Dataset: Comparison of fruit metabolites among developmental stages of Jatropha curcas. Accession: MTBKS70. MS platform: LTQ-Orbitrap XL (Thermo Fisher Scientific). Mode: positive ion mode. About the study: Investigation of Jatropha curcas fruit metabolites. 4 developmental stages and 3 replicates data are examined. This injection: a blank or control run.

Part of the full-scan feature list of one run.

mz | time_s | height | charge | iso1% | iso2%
162.071 | 452 | 1.6e5 | - | - | -
102.013 | 452 | 1.6e5 | - | - | -
195.063 | 454 | 1.8e5 | - | - | -
120.024 | 456 | 1.6e5 | - | - | -
176.032 | 458 | 2.5e5 | - | - | -
102.091 | 460 | 3.1e6 | - | - | -
103.112 | 460 | 8.0e5 | - | - | -
130.008 | 463 | 2.6e5 | - | - | -
102.091 | 465 | 3.0e6 | - | - | -
103.112 | 467 | 9.3e5 | - | - | -
121.122 | 469 | 2.9e6 | - | - | -
106.992 | 476 | 1.1e5 | - | - | -
548.932 | 476 | 9.0e4 | - | - | -
102.091 | 478 | 3.3e6 | - | - | -
158.003 | 478 | 2.0e6 | - | - | -
103.112 | 478 | 1.0e6 | - | - | -
177.034 | 478 | 7.0e5 | 1 | 6 | -
102.013 | 490 | 1.0e5 | - | - | -
177.034 | 491 | 7.3e5 | - | - | -
130.008 | 495 | 2.6e5 | - | - | -
158.003 | 497 | 1.9e6 | - | - | -
102.091 | 499 | 3.2e6 | - | - | -
121.122 | 499 | 3.0e6 | - | - | -
103.112 | 499 | 1.1e6 | - | - | -
187.126 | 501 | 1.5e5 | 1 | 9 | -
132.004 | 503 | 1.5e5 | - | - | -
103.112 | 504 | 1.0e6 | - | - | -
130.008 | 506 | 2.7e5 | - | - | -
102.091 | 508 | 3.1e6 | - | - | -
177.034 | 508 | 7.7e5 | - | - | -
158.003 | 510 | 2.0e6 | - | - | -
102.091 | 514 | 3.1e6 | - | - | -
103.112 | 514 | 1.1e6 | - | - | -
121.122 | 521 | 2.9e6 | 1 | 0 | -
102.091 | 536 | 3.2e6 | - | - | -
121.122 | 538 | 3.1e6 | - | - | -
103.112 | 538 | 1.0e6 | 1 | 8 | -
102.091 | 540 | 3.3e6 | - | - | -
1146.754 | 542 | 2.6e5 | 1 | 70 | 27
121.122 | 544 | 3.0e6 | - | - | -
103.112 | 551 | 8.9e5 | - | - | -
551.351 | 551 | 2.5e5 | - | - | -
102.091 | 555 | 3.3e6 | - | - | -
179.013 | 557 | 1.4e5 | - | - | -
121.122 | 559 | 3.1e6 | - | - | -
177.034 | 561 | 7.2e5 | - | - | -
237.091 | 561 | 9.2e4 | - | - | -
121.122 | 563 | 3.2e6 | - | - | -
158.003 | 563 | 1.9e6 | - | - | -
551.853 | 570 | 1.7e5 | - | - | -
121.122 | 572 | 3.8e6 | - | - | -
103.112 | 574 | 1.3e6 | 1 | 7 | -
177.034 | 574 | 7.7e5 | - | - | -
134.987 | 574 | 3.9e5 | - | - | -
119.107 | 574 | 9.8e4 | - | - | -
103.112 | 578 | 1.4e6 | - | - | -
121.122 | 579 | 3.9e6 | 1 | 7 | -
125.986 | 581 | 1.1e5 | - | - | -
102.091 | 583 | 3.4e6 | - | - | -
171.149 | 587 | 4.0e5 | - | - | -
121.122 | 593 | 4.0e6 | - | - | -
177.034 | 598 | 6.7e5 | - | - | -
171.149 | 598 | 4.1e5 | - | - | -
181.011 | 602 | 1.1e5 | - | - | -
102.091 | 606 | 3.5e6 | - | - | -
176.032 | 606 | 2.7e5 | - | - | -
255.232 | 606 | 9.5e4 | - | - | -
158.003 | 608 | 1.9e6 | - | - | -
103.112 | 608 | 1.1e6 | - | - | -
121.122 | 613 | 2.9e6 | - | - | -
102.091 | 624 | 3.4e6 | - | - | -
103.112 | 634 | 1.1e6 | - | - | -
158.003 | 636 | 1.6e6 | - | - | -
102.091 | 637 | 3.2e6 | - | - | -
102.091 | 645 | 3.1e6 | - | - | -
103.112 | 645 | 1.0e6 | - | - | -
328.321 | 649 | 1.3e5 | - | - | -
102.091 | 656 | 3.0e6 | - | - | -
121.122 | 656 | 2.9e6 | - | - | -
103.112 | 656 | 9.6e5 | - | - | -
103.112 | 660 | 1.0e6 | - | - | -
102.091 | 662 | 3.3e6 | - | - | -
177.034 | 662 | 6.9e5 | 1 | 6 | -
181.011 | 662 | 1.2e5 | - | - | -
121.122 | 666 | 3.0e6 | - | - | -
102.091 | 667 | 3.4e6 | - | - | -
201.008 | 669 | 1.2e5 | - | - | -
102.091 | 671 | 3.2e6 | - | - | -
103.112 | 675 | 9.9e5 | - | - | -
158.003 | 677 | 1.9e6 | - | - | -
102.091 | 688 | 3.5e6 | - | - | -
103.112 | 688 | 9.6e5 | - | - | -
236.089 | 692 | 8.4e4 | - | - | -
121.122 | 694 | 2.5e6 | - | - | -
103.112 | 697 | 9.1e5 | - | - | -
121.122 | 703 | 2.5e6 | - | - | -
204.027 | 709 | 3.8e5 | - | - | -
121.122 | 714 | 2.2e6 | - | - | -
158.003 | 722 | 1.9e6 | - | - | -
237.019 | 724 | 8.6e4 | - | - | -
121.122 | 729 | 2.0e6 | - | - | -
102.091 | 731 | 3.5e6 | - | - | -
269.081 | 731 | 3.5e5 | 1 | 9 | 7
329.139 | 731 | 9.9e4 | - | - | -
103.112 | 735 | 7.1e5 | - | - | -
204.027 | 737 | 4.5e5 | 1 | 7 | -
176.032 | 737 | 2.8e5 | - | - | -
223.058 | 737 | 2.1e5 | - | - | -
287.092 | 737 | 8.8e4 | - | - | -
158.003 | 742 | 1.8e6 | - | - | -
209.024 | 742 | 1.5e5 | - | - | -
102.091 | 748 | 3.7e6 | - | - | -
121.122 | 748 | 1.8e6 | - | - | -
131.052 | 748 | 9.1e4 | - | - | -
102.091 | 752 | 2.9e6 | - | - | -
158.003 | 752 | 1.9e6 | - | - | -
121.122 | 755 | 1.7e6 | - | - | -
227.035 | 761 | 1.7e5 | - | - | -
102.091 | 763 | 3.2e6 | - | - | -
250.050 | 765 | 3.4e5 | - | - | -
176.032 | 765 | 2.9e5 | - | - | -
268.061 | 768 | 9.5e4 | - | - | -
102.091 | 770 | 3.3e6 | - | - | -
209.024 | 770 | 1.4e5 | - | - | -
121.122 | 772 | 1.5e6 | - | - | -
102.091 | 774 | 3.5e6 | - | - | -
121.122 | 774 | 1.5e6 | - | - | -
182.985 | 776 | 9.9e4 | - | - | -
102.091 | 778 | 3.4e6 | - | - | -
102.091 | 785 | 3.5e6 | - | - | -
158.003 | 785 | 1.9e6 | - | - | -
121.122 | 789 | 1.4e6 | - | - | -
102.091 | 791 | 3.2e6 | - | - | -
171.149 | 791 | 4.5e5 | - | - | -
187.126 | 791 | 1.2e5 | - | - | -
102.091 | 799 | 3.2e6 | - | - | -
103.112 | 799 | 4.7e5 | - | - | -
158.003 | 804 | 2.0e6 | - | - | -
130.008 | 804 | 2.5e5 | - | - | -
158.003 | 808 | 2.1e6 | - | - | -
130.008 | 812 | 2.5e5 | - | - | -
415.448 | 812 | 8.9e4 | - | - | -
102.091 | 814 | 3.3e6 | - | - | -
102.091 | 836 | 3.4e6 | - | - | -
121.122 | 836 | 1.1e6 | - | - | -
177.034 | 838 | 6.5e5 | - | - | -
121.122 | 845 | 1.0e6 | - | - | -
102.091 | 849 | 3.2e6 | - | - | -
130.008 | 849 | 3.0e5 | - | - | -
177.034 | 851 | 6.9e5 | - | - | -
121.086 | 851 | 4.2e5 | 1 | 9 | -
166.144 | 853 | 2.2e5 | - | - | -
103.075 | 855 | 1.1e5 | - | - | -
143.068 | 855 | 9.1e4 | - | - | -
121.122 | 856 | 1.0e6 | - | - | -
158.003 | 858 | 2.6e6 | - | - | -
177.034 | 864 | 6.4e5 | - | - | -
103.112 | 864 | 3.4e5 | - | - | -
102.091 | 868 | 3.5e6 | - | - | -
102.091 | 873 | 3.2e6 | - | - | -
102.091 | 879 | 3.2e6 | - | - | -
102.091 | 883 | 2.9e6 | - | - | -
240.180 | 888 | 6.0e5 | 1 | 9 | -
195.123 | 888 | 4.0e5 | 1 | 7 | -
217.105 | 888 | 8.8e4 | - | - | -
158.003 | 890 | 2.8e6 | - | - | -
130.008 | 890 | 3.7e5 | - | - | -
176.032 | 890 | 1.6e5 | - | - | -
102.091 | 898 | 3.2e6 | - | - | -
132.004 | 903 | 1.6e5 | - | - | -
415.197 | 903 | 9.4e4 | - | - | -
102.091 | 905 | 3.4e6 | - | - | -
158.003 | 905 | 2.9e6 | - | - | -
121.122 | 905 | 8.7e5 | - | - | -
177.034 | 905 | 7.3e5 | - | - | -
171.149 | 905 | 4.2e5 | - | - | -
218.060 | 905 | 2.5e5 | - | - | -
132.004 | 911 | 1.5e5 | - | - | -
158.003 | 917 | 2.6e6 | - | - | -
121.122 | 917 | 8.1e5 | - | - | -
130.008 | 918 | 3.3e5 | 1 | 3 | -
177.034 | 924 | 6.9e5 | - | - | -
121.122 | 930 | 7.9e5 | - | - | -
177.034 | 930 | 7.3e5 | - | - | -
103.095 | 937 | 2.0e5 | - | - | -
102.013 | 941 | 1.1e5 | - | - | -
158.003 | 945 | 2.9e6 | - | - | -
171.149 | 948 | 3.8e5 | - | - | -
102.091 | 954 | 3.3e6 | - | - | -
158.003 | 954 | 2.8e6 | - | - | -
130.008 | 954 | 3.9e5 | - | - | -
121.122 | 956 | 7.2e5 | - | - | -
207.985 | 956 | 1.1e5 | - | - | -
102.091 | 961 | 3.2e6 | - | - | -
235.185 | 961 | 8.9e4 | 1 | 19 | -
235.175 | 961 | 8.4e4 | - | - | -
121.122 | 963 | 7.1e5 | - | - | -
132.004 | 963 | 1.6e5 | - | - | -
102.091 | 969 | 3.0e6 | - | - | -
284.207 | 971 | 1.1e6 | 1 | 15 | -
261.131 | 971 | 1.1e5 | - | - | -
239.149 | 973 | 5.0e5 | 1 | 13 | -
256.175 | 973 | 3.2e5 | - | - | -
143.040 | 973 | 2.0e5 | - | - | -
121.122 | 975 | 6.2e5 | - | - | -
121.122 | 982 | 6.3e5 | - | - | -
130.008 | 988 | 3.3e5 | - | - | -
411.951 | 988 | 1.3e5 | - | - | -
102.091 | 990 | 3.3e6 | - | - | -
158.003 | 990 | 2.9e6 | - | - | -
121.122 | 990 | 6.7e5 | - | - | -
171.149 | 990 | 4.4e5 | - | - | -
177.034 | 992 | 7.3e5 | 1 | 6 | -
177.034 | 1003 | 6.6e5 | - | - | -
158.003 | 1005 | 3.1e6 | 1 | 5 | -
102.091 | 1010 | 3.0e6 | - | - | -
102.091 | 1016 | 3.1e6 | - | - | -
121.122 | 1016 | 6.0e5 | - | - | -
411.700 | 1016 | 1.5e5 | - | - | -
102.091 | 1018 | 2.8e6 | - | - | -
130.008 | 1018 | 3.9e5 | - | - | -
102.091 | 1027 | 3.1e6 | - | - | -
158.003 | 1027 | 2.9e6 | - | - | -
135.102 | 1027 | 6.7e5 | 1 | 8 | -
177.034 | 1029 | 6.4e5 | - | - | -
180.159 | 1029 | 2.2e5 | 1 | 8 | -
152.128 | 1029 | 8.7e4 | - | - | -
102.091 | 1031 | 2.9e6 | - | - | -
300.202 | 1038 | 2.7e5 | 1 | 10 | -
328.233 | 1038 | 2.7e5 | 1 | 17 | -
283.175 | 1038 | 1.1e5 | - | - | -
103.112 | 1046 | 1.8e5 | - | - | -
177.034 | 1048 | 6.6e5 | 1 | 7 | -
121.122 | 1057 | 5.0e5 | - | - | -
176.013 | 1059 | 1.2e5 | - | - | -
158.003 | 1061 | 3.0e6 | - | - | -
102.091 | 1061 | 2.8e6 | - | - | -
102.091 | 1066 | 3.0e6 | - | - | -
121.122 | 1066 | 5.2e5 | - | - | -
130.008 | 1068 | 3.6e5 | - | - | -
132.004 | 1074 | 1.8e5 | - | - | -
102.091 | 1078 | 2.8e6 | - | - | -
132.004 | 1085 | 1.8e5 | - | - | -
102.091 | 1087 | 3.1e6 | - | - | -
158.003 | 1093 | 3.0e6 | - | - | -
344.228 | 1094 | 1.4e5 | - | - | -
102.091 | 1098 | 3.1e6 | - | - | -
121.122 | 1098 | 4.8e5 | - | - | -
177.034 | 1102 | 6.5e5 | - | - | -
171.149 | 1102 | 4.1e5 | - | - | -
102.091 | 1106 | 3.0e6 | - | - | -
158.003 | 1113 | 2.9e6 | - | - | -
130.008 | 1113 | 3.7e5 | - | - | -
102.091 | 1128 | 3.0e6 | - | - | -
235.175 | 1128 | 8.9e4 | - | - | -
114.091 | 1138 | 1.4e5 | - | - | -
158.003 | 1139 | 2.9e6 | - | - | -
102.091 | 1139 | 2.8e6 | - | - | -
388.254 | 1141 | 9.0e4 | - | - | -
102.091 | 1143 | 2.7e6 | - | - | -
130.008 | 1154 | 3.5e5 | - | - | -
121.122 | 1158 | 4.0e5 | - | - | -
102.091 | 1162 | 3.0e6 | - | - | -
783.068 | 1166 | 1.8e5 | 1 | 32 | 9
102.091 | 1173 | 2.9e6 | - | - | -
177.034 | 1173 | 5.8e5 | - | - | -
130.008 | 1173 | 3.6e5 | 1 | 4 | -
158.003 | 1175 | 2.8e6 | - | - | -
102.091 | 1177 | 2.8e6 | - | - | -
177.034 | 1179 | 6.0e5 | - | - | -
432.280 | 1182 | 9.4e4 | 1 | 22 | -
158.003 | 1186 | 2.7e6 | - | - | -
238.201 | 1190 | 1.3e5 | - | - | -
193.143 | 1190 | 1.1e5 | - | - | -
130.008 | 1196 | 3.7e5 | - | - | -
102.091 | 1199 | 3.1e6 | - | - | -
199.180 | 1199 | 8.2e4 | - | - | -
130.008 | 1210 | 3.4e5 | - | - | -
102.091 | 1212 | 2.3e6 | - | - | -
171.034 | 1212 | 1.2e5 | - | - | -
158.003 | 1224 | 2.8e6 | - | - | -
177.034 | 1224 | 5.6e5 | 1 | 6 | -
102.091 | 1225 | 2.7e6 | - | - | -
199.029 | 1229 | 3.2e5 | - | - | -
177.034 | 1231 | 5.6e5 | 1 | 6 | -
132.004 | 1233 | 2.1e5 | - | - | -
102.091 | 1237 | 2.2e6 | - | - | -
177.034 | 1239 | 5.6e5 | - | - | -
102.091 | 1240 | 2.7e6 | 1 | 7 | -
130.008 | 1242 | 3.3e5 | - | - | -
158.003 | 1244 | 2.7e6 | - | - | -
102.091 | 1246 | 2.8e6 | 1 | 7 | -
158.003 | 1250 | 2.7e6 | - | - | -
177.034 | 1252 | 5.5e5 | - | - | -
102.091 | 1253 | 2.6e6 | - | - | -
111.117 | 1253 | 5.7e5 | 1 | 12 | -
129.127 | 1253 | 4.0e5 | 1 | 11 | -
111.117 | 1257 | 8.7e5 | 1 | 8 | -
102.091 | 1259 | 2.6e6 | - | - | -
132.004 | 1261 | 2.0e5 | - | - | -
177.034 | 1263 | 5.2e5 | - | - | -
102.091 | 1268 | 2.6e6 | - | - | -
102.091 | 1274 | 2.8e6 | - | - | -
158.003 | 1282 | 2.7e6 | - | - | -
102.091 | 1283 | 2.5e6 | - | - | -
130.008 | 1293 | 3.2e5 | - | - | -
158.003 | 1298 | 2.7e6 | 1 | 4 | -
177.034 | 1298 | 5.5e5 | - | - | -
102.091 | 1300 | 2.9e6 | - | - | -
130.008 | 1300 | 3.1e5 | 1 | 5 | 63
173.030 | 1300 | 1.2e5 | - | - | -
130.008 | 1306 | 3.1e5 | - | - | -
102.091 | 1311 | 2.7e6 | - | - | -
177.034 | 1313 | 5.1e5 | - | - | -
102.091 | 1319 | 2.8e6 | - | - | -
132.004 | 1319 | 2.0e5 | - | - | -
171.149 | 1323 | 3.8e5 | - | - | -
102.091 | 1325 | 2.8e6 | - | - | -
177.034 | 1330 | 5.0e5 | - | - | -
102.091 | 1332 | 2.9e6 | - | - | -
132.004 | 1332 | 2.1e5 | - | - | -
158.003 | 1334 | 2.5e6 | - | - | -
130.008 | 1334 | 3.4e5 | - | - | -
102.091 | 1343 | 2.7e6 | - | - | -
177.034 | 1343 | 4.8e5 | - | - | -
158.003 | 1345 | 2.5e6 | - | - | -
199.180 | 1345 | 8.5e4 | - | - | -
235.175 | 1347 | 9.0e4 | - | - | -
102.092 | 1352 | 2.3e6 | - | - | -
171.149 | 1354 | 3.8e5 | - | - | -
158.003 | 1358 | 2.5e6 | - | - | -
158.003 | 1364 | 2.6e6 | - | - | -
102.091 | 1366 | 2.9e6 | - | - | -
158.003 | 1367 | 2.4e6 | - | - | -
235.175 | 1371 | 8.9e4 | - | - | -
102.091 | 1377 | 2.8e6 | - | - | -
235.185 | 1381 | 8.3e4 | - | - | -
102.091 | 1392 | 2.8e6 | - | - | -
177.034 | 1392 | 4.5e5 | - | - | -
171.149 | 1394 | 4.6e5 | - | - | -
102.091 | 1405 | 2.7e6 | - | - | -
158.003 | 1405 | 2.4e6 | - | - | -
102.091 | 1412 | 2.4e6 | - | - | -
102.091 | 1416 | 2.6e6 | - | - | -
130.008 | 1418 | 2.7e5 | - | - | -
235.175 | 1418 | 9.0e4 | - | - | -
251.185 | 1418 | 8.8e4 | 1 | 13 | -
102.091 | 1431 | 2.4e6 | - | - | -
158.003 | 1433 | 2.3e6 | - | - | -
171.149 | 1433 | 4.0e5 | - | - | -
132.004 | 1433 | 2.1e5 | - | - | -
235.186 | 1435 | 8.4e4 | - | - | -
102.091 | 1437 | 2.6e6 | - | - | -
130.008 | 1437 | 2.7e5 | - | - | -
241.203 | 1446 | 1.2e5 | 2 | 33 | -
102.091 | 1448 | 2.3e6 | - | - | -
102.091 | 1455 | 2.6e6 | - | - | -
132.004 | 1459 | 2.0e5 | - | - | -
235.176 | 1461 | 9.3e4 | - | - | -
177.034 | 1466 | 4.0e5 | - | - | -
102.091 | 1474 | 2.5e6 | - | - | -
158.003 | 1474 | 2.3e6 | - | - | -
130.008 | 1474 | 2.6e5 | - | - | -
132.004 | 1474 | 2.5e5 | - | - | -
134.987 | 1474 | 1.3e5 | - | - | -
130.008 | 1504 | 2.4e5 | - | - | -
235.186 | 1504 | 1.0e5 | - | - | -
235.175 | 1504 | 9.7e4 | - | - | -
132.004 | 1506 | 2.1e5 | - | - | -
182.985 | 1508 | 9.5e4 | - | - | -
102.091 | 1510 | 2.4e6 | - | - | -
110.020 | 1511 | 9.8e4 | - | - | -
102.091 | 1513 | 2.7e6 | - | - | -
158.003 | 1513 | 2.1e6 | - | - | -
102.091 | 1517 | 2.4e6 | - | - | -
132.004 | 1521 | 2.1e5 | - | - | -
177.034 | 1523 | 3.5e5 | - | - | -
102.091 | 1524 | 2.1e6 | - | - | -
141.959 | 1528 | 8.7e4 | - | - | -
158.003 | 1534 | 2.0e6 | - | - | -
177.034 | 1536 | 3.5e5 | - | - | -
163.133 | 1553 | 3.1e5 | 1 | 8 | -
102.091 | 1554 | 2.2e6 | - | - | -
102.091 | 1558 | 2.6e6 | - | - | -
177.034 | 1560 | 3.3e5 | - | - | -
102.091 | 1562 | 2.4e6 | - | - | -
158.003 | 1569 | 2.0e6 | - | - | -
177.034 | 1569 | 3.7e5 | - | - | -
132.004 | 1569 | 2.3e5 | - | - | -
102.128 | 1569 | 2.1e5 | - | - | -
102.091 | 1571 | 2.6e6 | - | - | -
342.264 | 1575 | 1.2e5 | 1 | 27 | -
235.175 | 1577 | 8.4e4 | - | - | -
102.034 | 1582 | 1.1e5 | - | - | -
102.091 | 1588 | 2.6e6 | - | - | -
171.149 | 1590 | 3.4e5 | - | - | -
130.008 | 1596 | 1.8e5 | - | - | -
102.091 | 1597 | 2.1e6 | - | - | -
158.003 | 1599 | 1.7e6 | - | - | -
177.034 | 1599 | 3.0e5 | - | - | -
